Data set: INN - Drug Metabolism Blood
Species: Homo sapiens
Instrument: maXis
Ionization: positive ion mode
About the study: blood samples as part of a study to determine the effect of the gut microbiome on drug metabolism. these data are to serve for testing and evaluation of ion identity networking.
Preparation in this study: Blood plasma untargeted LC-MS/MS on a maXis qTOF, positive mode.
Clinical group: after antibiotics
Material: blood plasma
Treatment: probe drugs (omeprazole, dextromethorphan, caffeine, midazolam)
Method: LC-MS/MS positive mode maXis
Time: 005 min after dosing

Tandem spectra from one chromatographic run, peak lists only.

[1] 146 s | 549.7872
MINOR (up to 5%): 155.0916 178.0613 183.1013 195.0893 218.0865 283.1245 288.2065 314.2138 358.1479 359.1978 359.9124 386.1277 458.8939 481.0505
INTERMEDIATE (5 to 30%): 138.0645 156.1118 175.1152 243.1400 270.1062 270.1285 306.1356 324.1469 325.1667 375.1525 390.4723 423.9689 470.9527 481.2703 482.8967 506.9431 515.1751 535.9623 540.2157
DOMINANT (over 30%): 110.0710 296.1531 549.7911

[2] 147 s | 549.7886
MINOR (up to 5%): 83.0570 86.0972 130.0617 138.0676 165.0783 199.0811 216.1039 234.0303 246.0820 271.1793 273.1629 279.1207 288.2038 306.1245 314.9942 316.1339 325.1629 357.0289 359.1968 386.1291 453.1906 460.2386 472.2734 481.2637 488.9769 508.9688 518.4789 540.7780 541.3004
INTERMEDIATE (5 to 30%): 110.0707 159.0922 175.1194 296.1538 297.1528 324.1459
DOMINANT (over 30%): 549.7875

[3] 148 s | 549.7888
MINOR (up to 5%): 86.0967 90.9783 160.0921 161.1036 166.0812 223.0897 238.1140 246.1130 251.1334 255.1354 263.1125 271.1059 293.0718 296.0620 296.1505 296.1688 316.0012 317.2243 330.1824 338.1748 339.1774 356.1811 372.9045 384.2622 404.1770 405.0966 488.3228 509.9820 529.1790
INTERMEDIATE (5 to 30%): 110.0706 159.0950 165.0778 297.1611 324.1406 541.2782
DOMINANT (over 30%): 549.7881

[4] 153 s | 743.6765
MINOR (up to 5%): 211.1573 319.1775 354.1717 461.7635 687.6413
INTERMEDIATE (5 to 30%): 135.0035 239.0955 240.1356 268.1304 337.1485 472.6584 497.1978 504.7723 505.2612 558.1138 578.3124 578.8030 611.2468 642.3414 680.3458 680.8497 694.3585 695.6456 699.3597 723.7352 735.3935 735.8563 737.6462 737.9214 738.0083 738.6669 741.0224
DOMINANT (over 30%): 743.6769

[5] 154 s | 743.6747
MINOR (up to 5%): 461.2570 680.8505 681.3498 727.2560 740.5527
INTERMEDIATE (5 to 30%): 230.0878 240.1346 297.1523 337.1492 382.1712 399.1446 427.1506 428.2481 462.2515 479.1918 481.1913 483.2541 504.7909 578.8055 602.0233 613.9299 619.6175 637.2970 649.3046 654.2887 656.5184 672.3297 680.3534 695.3571 730.8729 737.6832 737.9903 738.6722 740.2844 740.6390
DOMINANT (over 30%): 743.6793

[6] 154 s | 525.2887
MINOR (up to 5%): 256.1297 329.0919 422.9092 466.8512 477.6565 498.9145 509.0869
INTERMEDIATE (5 to 30%): 333.6734 389.1075 410.8803 502.9863
DOMINANT (over 30%): 525.2915

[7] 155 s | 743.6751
INTERMEDIATE (5 to 30%): 157.1105 171.0577 197.1281 201.1229 215.1099 231.0655 233.0549 239.0998 306.6830 312.1205 337.1488 383.1537 473.0617 497.1836 504.7776 547.4724 596.8078 596.9406 598.5993 609.8171 615.3707 644.0034 648.6347 649.2903 664.8690 680.8620 681.3546 685.9498 724.0418 725.9948 737.3104 740.7075 740.8856 741.2042
DOMINANT (over 30%): 240.1382 743.6760

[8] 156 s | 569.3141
MINOR (up to 5%): 122.0258 173.1296 179.0618 205.0179 238.9760 247.0920 331.0092 337.8836 362.0279 388.8830 393.9325 397.1077 402.8792 417.1687 430.9791 439.7713 485.4776 494.9262 510.2488 538.8926 554.2428
INTERMEDIATE (5 to 30%): 283.0204 284.9103 355.1603 357.1234 395.1993 491.9930 527.0102 567.2485
DOMINANT (over 30%): 569.3162

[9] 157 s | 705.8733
MINOR (up to 5%): 334.0422 556.1663 646.0132
INTERMEDIATE (5 to 30%): 84.0804 197.1351 201.1262 204.0882 228.1400 256.1685 271.1779 299.1240 315.0778 347.1899 368.2091 376.9590 397.1590 416.9167 461.0530 476.9388 478.2450 498.9996 502.8451 511.2781 514.8311 518.8563 525.2547 532.8320 594.6447 605.6865 633.8564 641.3626 645.0140 662.0189 685.8806 703.8970
DOMINANT (over 30%): 644.0076

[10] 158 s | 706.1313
MINOR (up to 5%): 599.9023
INTERMEDIATE (5 to 30%): 173.1309 185.0934 228.1336 250.0378 259.1439 294.1110 306.6706 356.9973 398.1702 433.8208 458.9004 465.9582 479.9640 483.2519 491.2642 503.8113 519.6970 530.3070 554.2744 568.0178 568.6730 569.3464 619.9880 639.3348 640.3613 643.9352 645.0062 646.0035 646.7328 648.5827 660.8878 661.0060 667.3751 703.3744
DOMINANT (over 30%): 644.0133

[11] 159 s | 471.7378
INTERMEDIATE (5 to 30%): 87.0995 110.0685 133.1029 155.1172 182.0977 201.1207 208.0902 245.1228 245.1906 246.1025 264.9596 279.1074 288.1408 296.1367 296.1566 299.0990 306.1206 309.1186 326.1467 337.0958 340.6615 347.1495 350.1559 383.1904 389.9167 392.1934 394.1610 397.1839 398.1902 404.8966 435.1856 435.7035
DOMINANT (over 30%): 86.0948 132.1029 324.1424 349.6545

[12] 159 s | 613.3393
MINOR (up to 5%): 478.8656
INTERMEDIATE (5 to 30%): 179.0527 190.0993 235.1143 366.8529 367.3465 422.9487 439.2620 457.8103 465.7915 477.9573 503.9449 514.1975 517.4476 533.8986 535.2682 537.1276 543.9260 552.7970 582.0251
DOMINANT (over 30%): 613.3411

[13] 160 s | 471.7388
INTERMEDIATE (5 to 30%): 126.0516 156.0694 159.0747 165.0777 169.0779 173.1308 227.0938 228.0860 241.0381 244.0923 245.1891 246.1974 252.9260 296.1577 297.1533 306.1164 324.1450 325.1524 334.0326 349.6538 371.9120 372.7425 392.1945 397.1877 453.3528 457.2065 460.2561 462.7347 463.2401 463.7380 471.7343
DOMINANT (over 30%): 86.0946 132.1024

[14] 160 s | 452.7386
INTERMEDIATE (5 to 30%): 135.0031 182.1557 183.1617 217.1335 226.1880 227.1706 247.0277 302.8426 312.6726 313.1338 313.1676 330.9239 337.0711 357.0481 363.2275 377.0212 383.0493 391.1815 409.2791 417.3336 421.1493 444.2074
DOMINANT (over 30%): 209.1644 210.1480 263.1434 264.1488 336.2399 435.3333 436.3394

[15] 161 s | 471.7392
INTERMEDIATE (5 to 30%): 330.9688 358.9782 371.0078 392.0263 429.0406 449.9019 456.3212
DOMINANT (over 30%): 86.0956 105.0267 132.1048 154.9361 241.0258 284.8943 296.1536 324.8084 340.1477 387.1540 391.0807 414.0212 423.0598 430.8662 435.3261 454.3554

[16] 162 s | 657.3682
MINOR (up to 5%): 333.2276 489.0638
INTERMEDIATE (5 to 30%): 80.9457 132.9687 187.1111 268.8956 324.0470 378.2004 397.0516 402.1697 414.3173 438.8088 460.1247 467.1925 511.2288 524.4792 550.9496 560.9299 590.1163 620.8671 623.0949 655.1660
DOMINANT (over 30%): 657.3658

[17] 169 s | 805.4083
INTERMEDIATE (5 to 30%): 135.0012 159.0927 185.1673 217.0802 292.1126 316.1384 346.1532 363.1753 379.1143 448.7940 466.8926 486.2184 505.2628 515.2252 522.9410 542.2620 543.2408 559.1118 559.6719 561.2352 586.7720 628.3018 638.3007 644.0087 651.8493 655.9537 666.9641 668.1417 674.3168 733.6285 747.9739 748.0760 754.8700 802.2549 803.4150
DOMINANT (over 30%): 805.4063

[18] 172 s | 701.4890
MINOR (up to 5%): 401.9925 418.0247 438.8395 474.7902 482.8107 496.2253 517.0052 518.8353 558.0120 567.2195 580.9100 623.2995 634.3370 643.8720 644.2563 663.8868 667.0185 691.1036
INTERMEDIATE (5 to 30%): 91.8846 499.2161 539.7960 580.2232 585.8750 587.1837 590.9726 622.0307 645.0068 685.9725
DOMINANT (over 30%): 644.0095 701.4946

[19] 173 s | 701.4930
MINOR (up to 5%): 204.0855 258.9982 354.9944 588.7211 622.0228 643.8431 645.0145 648.1959
INTERMEDIATE (5 to 30%): 192.8457 298.0674 308.0776 448.2805 452.9149 494.8665 501.7231 507.1118 534.2192 583.2287 609.9742 611.9069 624.6985 640.9931 667.3777 689.0776
DOMINANT (over 30%): 644.0090 701.4940

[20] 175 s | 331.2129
INTERMEDIATE (5 to 30%): 105.0704 132.9860 133.0765 143.1064 148.0785 161.1335 166.0607 183.9973 186.9919 192.0821 212.0895 243.0630 244.9634 272.9241 272.9947 287.0644 289.9526 295.2139 301.0880 301.1329 311.2334 329.1148
DOMINANT (over 30%): 331.2141

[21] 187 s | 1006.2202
MINOR (up to 5%): 159.1144 249.1466 262.9200 319.1241 470.0041 516.0486 563.6833 602.2753 636.7752 707.8594 708.8035 752.8098 845.9041 864.9786 901.8449 915.4626 992.8458
INTERMEDIATE (5 to 30%): 132.9873 161.0184 187.1448 384.9937 461.9977 520.7602 528.0534 574.3024 642.6376 645.0182 661.3557 667.4546 720.2690 786.0030 958.5281 980.1616 986.7935 998.9505
DOMINANT (over 30%): 644.0155

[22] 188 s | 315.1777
INTERMEDIATE (5 to 30%): 125.0897 185.1012 188.9911 189.2405 199.1496 215.1087 225.1250 228.1168 232.9285 233.1148 235.2502 249.9680 250.1734 258.0763 263.1161 290.0027 290.9507
DOMINANT (over 30%): 315.1808

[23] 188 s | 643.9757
INTERMEDIATE (5 to 30%): 378.8496 409.8810 449.2940 506.8062 521.0920 624.9399
DOMINANT (over 30%): 268.1495 311.1945 333.2247 390.8091 452.2879 456.9558 469.2480 478.8681 484.0999 524.7521 527.9023 539.2319 573.9754 611.2395 630.2696 640.9998

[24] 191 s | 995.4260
INTERMEDIATE (5 to 30%): 159.0931 262.1606 487.2516 571.3054 754.8818 770.1664 825.7991 905.8383 921.0424 928.9971 949.1287 972.9792 990.7388 990.8623 991.0792 991.1634 991.2715 991.5454 991.9920 992.3658 992.6479 992.6887 992.7974 992.8607 993.1934 993.2953
DOMINANT (over 30%): 992.0826 992.2142 992.2819 992.5001 992.5744

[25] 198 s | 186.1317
INTERMEDIATE (5 to 30%): 79.0192 111.0455 125.9873 128.1003 135.0816 143.9000 145.1037 161.1013 164.1157 165.1109 181.0101 181.1249 186.1288
DOMINANT (over 30%): 127.0927 163.1156

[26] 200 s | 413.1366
MINOR (up to 5%): 271.2114 363.1331
INTERMEDIATE (5 to 30%): 126.9481 144.9336 157.1060 158.0618 203.0684 247.0634 247.9915 251.1896 254.1995 256.2193 265.1959 278.1982 321.2625 331.1677 332.2222 339.2775 341.2343 342.1756 353.1564 370.9665 413.1343
DOMINANT (over 30%): 142.9383

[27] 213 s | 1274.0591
INTERMEDIATE (5 to 30%): 659.2613 1165.2007 1189.9086 1208.7046 1211.4120 1249.0579
DOMINANT (over 30%): 226.1195 314.1442 358.1718 598.2466 809.7280 1072.0264 1094.2814 1183.4102 1193.4115 1211.0034 1232.2677 1242.9614 1253.0569 1253.4987 1258.6727 1266.7152 1269.6859 1272.3196 1274.0521

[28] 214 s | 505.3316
INTERMEDIATE (5 to 30%): 201.1548 229.0356 232.9776 262.9938 275.9594 280.2309 310.9567 332.8703 332.9540 340.9399 376.2555 379.2477 386.8017 400.2050 401.1866 431.7098 432.0625 434.9867 447.0418 447.9453 464.1453 471.2362 503.2968
DOMINANT (over 30%): 505.3372

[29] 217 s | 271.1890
MINOR (up to 5%): 255.1574
INTERMEDIATE (5 to 30%): 134.9657 156.9692 188.9173 194.0167 201.1620 224.9818 265.0495
DOMINANT (over 30%): 271.1896

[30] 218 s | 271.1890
MINOR (up to 5%): 184.8663 213.8795 253.1875
INTERMEDIATE (5 to 30%): 139.0725 165.9201 195.1379 216.1488 233.1582 242.1149 255.1682
DOMINANT (over 30%): 271.1899

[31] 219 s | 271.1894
INTERMEDIATE (5 to 30%): 144.9878 201.0648 203.0055 206.9005 217.0317 217.1902 253.1846 255.1156
DOMINANT (over 30%): 271.1878

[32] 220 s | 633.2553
MINOR (up to 5%): 105.0980 225.1081 252.8902 286.1328 301.1082 307.1319 327.0940 347.1521 402.9491 427.2266 431.1762 454.9170 455.2156 491.0392 512.9859 515.2183 515.2581 525.0921 534.7802 572.1115 574.8514 594.0214 599.2404
INTERMEDIATE (5 to 30%): 205.0983 239.0822 255.1124 273.1295 300.1472 327.1351 334.1576 427.1552 429.1696 459.3440 535.3152
DOMINANT (over 30%): 299.1404 633.2589

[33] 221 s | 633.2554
MINOR (up to 5%): 190.0860 212.9290 227.1196 230.1007 267.1588 268.1051 271.1349 272.1475 280.1175 281.1208 283.2590 287.1341 301.1386 337.1668 350.1286 393.1737 399.1594 445.7707 490.8220 553.2588 575.0267 578.8069
INTERMEDIATE (5 to 30%): 135.0021 205.0981 255.1138 300.1380 327.1249 411.1529 427.1508 429.1651 431.1737 459.3426 470.2337 483.0711
DOMINANT (over 30%): 299.1394 633.2571

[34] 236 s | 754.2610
MINOR (up to 5%): 146.0043 158.8871 250.9194 257.1804 285.1175 285.9880 287.1340 333.9774 334.8574 405.8200 470.1265 518.0345 521.0731 585.1729 646.9554 727.9698
INTERMEDIATE (5 to 30%): 224.1048 286.1355 300.1486 330.0989 421.3046 432.8460 438.1216 450.1130 452.1100 456.1136 468.1299 496.2601 577.7758 627.8903 679.6006 690.2936 736.2602
DOMINANT (over 30%): 299.1394 584.2653 585.2627

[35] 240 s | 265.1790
MINOR (up to 5%): 179.1035
INTERMEDIATE (5 to 30%): 224.6529
DOMINANT (over 30%): 265.1793

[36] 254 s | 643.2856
INTERMEDIATE (5 to 30%): 125.0310 131.0846 134.1028 138.9069 218.9748 227.1752 228.0868 265.0091 283.0231 296.2548 319.0116 338.0705 339.2814 340.8169 355.1353 363.2805 368.8639 375.1908 386.2788 415.1055 417.0552 430.9218 445.1920 461.2100 463.2068 479.2035 481.2285 485.2189 509.1829 516.0572 521.0151 522.2828 525.2377 558.9850 575.2311
DOMINANT (over 30%): 643.2792

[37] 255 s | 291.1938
MINOR (up to 5%): 265.9225
INTERMEDIATE (5 to 30%): 119.0854 121.0117 123.1151 223.0615 232.1701 236.1070 282.0902
DOMINANT (over 30%): 291.1909

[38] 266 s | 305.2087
INTERMEDIATE (5 to 30%): 91.0531 190.1018 275.1223 282.9860 284.0001
DOMINANT (over 30%): 305.2085

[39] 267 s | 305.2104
INTERMEDIATE (5 to 30%): 137.0077 211.9061 244.7935 260.9120 266.1194 303.3140
DOMINANT (over 30%): 305.2095

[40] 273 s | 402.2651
INTERMEDIATE (5 to 30%): 137.0218 143.0694 159.1059 200.1463 238.1666 283.2634 287.1883 289.2020 309.1733 310.1285 321.1595 323.9967 335.9452 345.1959 355.3016 356.2591 365.1562 375.0902 378.0037
DOMINANT (over 30%): 402.2636
